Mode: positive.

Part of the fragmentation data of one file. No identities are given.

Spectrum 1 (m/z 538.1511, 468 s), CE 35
mass/charge  I
274.040      700
275.043      64
377.067      202
378.070      28
419.101      26
436.132      49
478.143      39
479.114      66
480.122      999
481.124      197
492.145      93
495.169      35

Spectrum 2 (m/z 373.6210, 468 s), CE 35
mass/charge  I
180.066      67
197.081      27
197.128      22
198.112      32
265.118      66
284.092      999
285.094      48
345.056      37

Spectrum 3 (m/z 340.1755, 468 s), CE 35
mass/charge  I
137.062      267
169.137      22
179.074      999
180.077      72
197.085      41
209.108      21
237.031      29
264.052      140
264.070      289
265.137      37
281.090      51
282.094      25
282.113      52
323.069      60
323.092      114

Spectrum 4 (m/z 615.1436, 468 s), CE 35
mass/charge  I
221.990      123
240.000      280
258.011      163
259.075      216
307.042      371
321.076      76
325.053      265
351.032      999
352.035      80
369.043      685
432.108      633
433.111      72
442.111      299
454.952      240
486.100      373
555.122      107
571.154      184
597.133      84

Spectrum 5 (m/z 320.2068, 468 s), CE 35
mass/charge  I
85.029       31
103.040      999
104.044      24
144.104      98
187.064      47
240.024      27
261.122      49
261.140      114
275.996      28
276.013      52
276.026      22

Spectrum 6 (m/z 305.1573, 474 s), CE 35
mass/charge  I
220.035      40
226.038      215
226.052      228
245.109      34
246.051      35
259.067      999
260.070      100
260.088      104
261.122      78
261.140      84
277.076      261
277.096      262
278.099      34
287.078      44
287.132      34
288.114      44
296.047      42
296.081      45

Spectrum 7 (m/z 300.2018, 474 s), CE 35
mass/charge  I
139.079      36
199.069      42
199.081      45
241.100      28
241.115      28
259.067      41
259.084      34
277.077      39
277.096      38
283.065      38
283.085      44
283.120      40
283.140      34
283.165      999
284.103      22
284.123      21
284.169      104
284.189      40

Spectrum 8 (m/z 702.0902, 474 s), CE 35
mass/charge  I
393.989      168
437.979      413
438.981      329
456.990      252
560.133      879
561.135      182
567.038      82
587.096      77
604.122      999
605.125      421
606.107      148
622.133      95
623.134      54
659.100      110
668.037      225
684.079      106
685.064      648
686.064      331

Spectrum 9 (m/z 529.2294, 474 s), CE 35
mass/charge  I
248.091      42
265.118      999
266.121      85
274.040      51
275.991      43
287.100      394
324.017      39
351.032      244
353.957      192
367.004      111
368.008      166
369.043      130
446.240      62
476.250      112
485.920      73
494.261      57
512.271      86
521.032      217

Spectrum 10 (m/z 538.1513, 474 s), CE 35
mass/charge  I
274.040      677
275.043      59
377.067      211
378.070      25
419.101      27
436.132      32
478.143      42
479.114      66
480.122      999
481.124      185
492.145      104
495.169      38

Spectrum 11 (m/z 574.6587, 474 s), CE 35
mass/charge  I
274.040      56
309.082      52
310.086      46
311.051      213
391.090      89
392.095      445
421.109      206
443.106      999
444.109      57
480.121      69
487.186      46
494.944      104
523.186      59
538.151      152
554.190      627
555.193      131
557.160      68
567.176      231

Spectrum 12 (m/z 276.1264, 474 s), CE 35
mass/charge  I
259.047      999
260.012      90

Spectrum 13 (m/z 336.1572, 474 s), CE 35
mass/charge  I
97.066       136
133.044      558
136.078      120
160.079      154
168.105      605
175.055      255
193.055      86
193.067      225
235.098      100
235.113      223
249.097      115
277.072      132
277.091      999
278.095      86
300.099      98
318.086      237
318.111      392
318.126      81

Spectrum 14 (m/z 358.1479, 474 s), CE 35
mass/charge  I
147.104      38
164.107      999
165.110      75
174.014      43
182.081      59
182.117      138
183.149      33
238.053      165
240.069      47
241.031      29
274.051      29
292.061      29
313.067      74
313.086      185
314.063      63
315.078      27
340.153      28
341.019      47

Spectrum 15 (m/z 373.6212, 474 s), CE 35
mass/charge  I
180.066      69
197.024      22
197.081      47
197.115      20
197.128      54
198.112      50
265.118      63
284.092      999
285.094      47
327.046      22
345.056      60
356.080      47

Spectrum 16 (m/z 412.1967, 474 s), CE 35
mass/charge  I
218.154      59
236.091      59
236.128      36
236.165      999
237.074      37
237.168      74
274.040      127
310.040      56
321.076      26
325.063      81
328.050      73
340.050      372
341.053      53
365.997      49
368.046      50
368.078      34
384.007      26
394.186      154

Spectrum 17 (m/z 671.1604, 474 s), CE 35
mass/charge  I
287.100      817
288.104      61
309.082      52
407.049      999
408.052      73
538.023      67
538.525      173
539.024      123
539.524      49
540.022      44
542.020      58
571.169      165
572.172      278
573.044      208
573.180      410
574.184      58
631.977      44
632.310      53

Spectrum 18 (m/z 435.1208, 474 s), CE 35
mass/charge  I
275.048      195
276.032      31
293.058      140
303.065      999
304.068      42
312.070      102
319.074      29
334.052      33
351.079      64
353.097      28
367.095      42
369.090      45
376.100      24
419.105      76

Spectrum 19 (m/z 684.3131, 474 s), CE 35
mass/charge  I
420.202      999
421.205      131
502.057      25
555.992      27
586.078      37
586.151      32
586.928      31
587.144      22

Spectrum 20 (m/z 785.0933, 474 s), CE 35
mass/charge  I
287.100      26
423.015      25
520.982      30
521.053      22
567.176      678
568.179      73
589.158      244
590.161      41
687.125      999
688.127      165

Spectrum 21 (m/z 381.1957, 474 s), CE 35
mass/charge  I
117.085      780
199.021      117
205.047      636
205.084      462
205.097      156
205.133      186
206.081      756
206.117      150
263.068      125
265.118      483
277.048      999
278.051      152
337.084      102
340.112      491
356.107      210
357.139      133
358.123      348
363.166      301

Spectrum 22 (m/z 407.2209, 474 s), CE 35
mass/charge  I
125.098      118
130.088      128
143.109      85
144.104      149
185.103      47
227.119      999
228.122      91
228.137      200
272.174      57
272.193      71
286.189      50
320.199      71
331.106      80
331.131      188
346.189      130
346.216      85
348.131      55
348.159      176

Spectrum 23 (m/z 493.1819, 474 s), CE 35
mass/charge  I
154.065      41
183.068      352
184.071      31
198.091      999
199.095      85
274.040      131
309.928      101
317.149      32
321.076      50
327.939      49
363.921      39
404.066      131
405.113      35
413.102      243
414.105      36
449.104      47
476.150      42
477.146      39

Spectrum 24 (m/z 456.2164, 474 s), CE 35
mass/charge  I
175.079      513
176.082      28
192.105      999
193.109      55
221.081      59
265.118      264
266.122      26
274.040      285
275.044      59
277.048      21
280.154      82
281.100      22
293.058      25
319.038      54
397.113      141
412.072      126
439.034      34

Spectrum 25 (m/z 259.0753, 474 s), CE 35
mass/charge  I
97.991       278
116.002      64
124.007      290
141.034      55
142.018      715
159.044      25
160.028      162
185.023      27
188.038      93
192.033      999
193.037      59
206.049      79
210.044      175
216.113      37
218.049      161
236.059      41
242.048      27
259.075      598

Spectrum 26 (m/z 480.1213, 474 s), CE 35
mass/charge  I
259.075      144
260.079      30
274.040      28
275.048      210
293.058      91
319.038      37
344.128      325
345.132      82
351.079      29
377.117      145
378.121      49
395.128      63
419.105      34
436.132      999
437.134      200
461.186      35
462.169      142
463.173      59

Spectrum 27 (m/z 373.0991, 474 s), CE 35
mass/charge  I
178.230      22
196.063      27
196.101      23
197.046      24
197.071      999
197.085      320
198.075      62
239.068      27
239.083      56
240.024      32
263.066      41
263.085      82
337.088      29
356.057      26
356.075      152
356.103      500

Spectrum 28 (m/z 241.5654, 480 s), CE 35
mass/charge  I
91.054       34
105.034      999
106.037      67
114.066      32
162.055      41
180.066      144
195.113      27
196.097      44
197.128      43
200.996      28
218.009      37
219.006      275
223.096      37
223.144      31
224.038      26
224.092      41
224.103      107
224.128      32

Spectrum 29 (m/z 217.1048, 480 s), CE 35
mass/charge  I
91.056       313
125.062      254
130.053      999
144.084      501
176.976      296
176.992      239
189.018      183
189.029      208
189.096      247
189.107      200
190.000      176
194.991      202
195.003      229
198.107      195
198.118      201
199.034      175
201.017      225
201.029      252

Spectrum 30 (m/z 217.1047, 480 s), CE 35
mass/charge  I
84.081       201
91.054       296
130.050      999
144.081      748
158.061      240
166.008      232
176.972      211
176.987      204
189.024      318
189.102      200
189.995      163
194.011      204
198.112      280
199.087      180
200.071      173
200.128      286
201.023      368
208.005      212
